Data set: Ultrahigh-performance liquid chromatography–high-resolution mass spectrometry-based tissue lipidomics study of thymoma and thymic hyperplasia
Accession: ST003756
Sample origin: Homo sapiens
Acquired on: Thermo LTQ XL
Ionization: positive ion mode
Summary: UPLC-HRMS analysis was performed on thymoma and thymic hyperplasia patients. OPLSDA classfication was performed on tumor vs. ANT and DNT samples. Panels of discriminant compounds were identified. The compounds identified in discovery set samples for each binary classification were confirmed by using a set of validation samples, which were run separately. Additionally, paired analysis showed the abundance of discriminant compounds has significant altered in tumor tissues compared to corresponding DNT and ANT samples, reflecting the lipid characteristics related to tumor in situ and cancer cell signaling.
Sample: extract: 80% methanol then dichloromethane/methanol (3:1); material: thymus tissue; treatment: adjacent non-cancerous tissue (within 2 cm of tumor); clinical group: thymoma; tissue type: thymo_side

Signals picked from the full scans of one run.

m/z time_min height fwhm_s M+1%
117.102 8.40 4.0e3 11 -
355.368 8.40 3.6e3 18 -
662.572 8.42 4.3e4 10 41
760.621 8.42 4.0e4 10 -
810.639 8.42 2.9e4 10 50
655.469 8.42 1.5e4 9 -
810.678 8.42 1.0e4 6 51
429.389 8.42 5.9e3 16 -
810.440 8.42 5.6e3 7 -
839.625 8.42 4.8e3 10 -
445.399 8.42 4.7e3 25 -
810.757 8.42 4.0e3 6 -
256.176 8.42 3.9e3 82 -
241.627 8.42 3.5e3 8 -
488.394 8.42 3.2e3 22 -
639.494 8.44 1.6e4 10 37
738.543 8.44 1.2e4 13 33
811.547 8.44 4.8e3 7 -
835.821 8.44 4.0e3 6 -
425.279 8.44 3.2e3 9 -
810.529 8.45 1.4e4 11 47
783.636 8.45 8.6e3 17 76
384.367 8.45 7.8e3 18 -
811.675 8.45 7.1e3 14 -
384.324 8.45 6.6e3 15 -
786.532 8.45 5.2e3 12 -
786.540 8.45 4.6e3 8 -
521.510 8.45 4.3e3 9 -
743.544 8.45 4.1e3 13 -
236.113 8.45 4.0e3 32 -
352.321 8.45 3.5e3 17 -
194.060 8.47 5.5e3 37 -
194.117 8.47 4.2e3 21 -
241.632 8.47 3.9e3 6 -
133.105 8.47 3.1e3 19 -
796.621 8.48 1.2e4 15 -
338.330 8.48 9.5e3 17 -
429.565 8.48 5.8e3 6 -
786.548 8.48 4.4e3 10 -
232.050 8.48 3.5e3 21 -
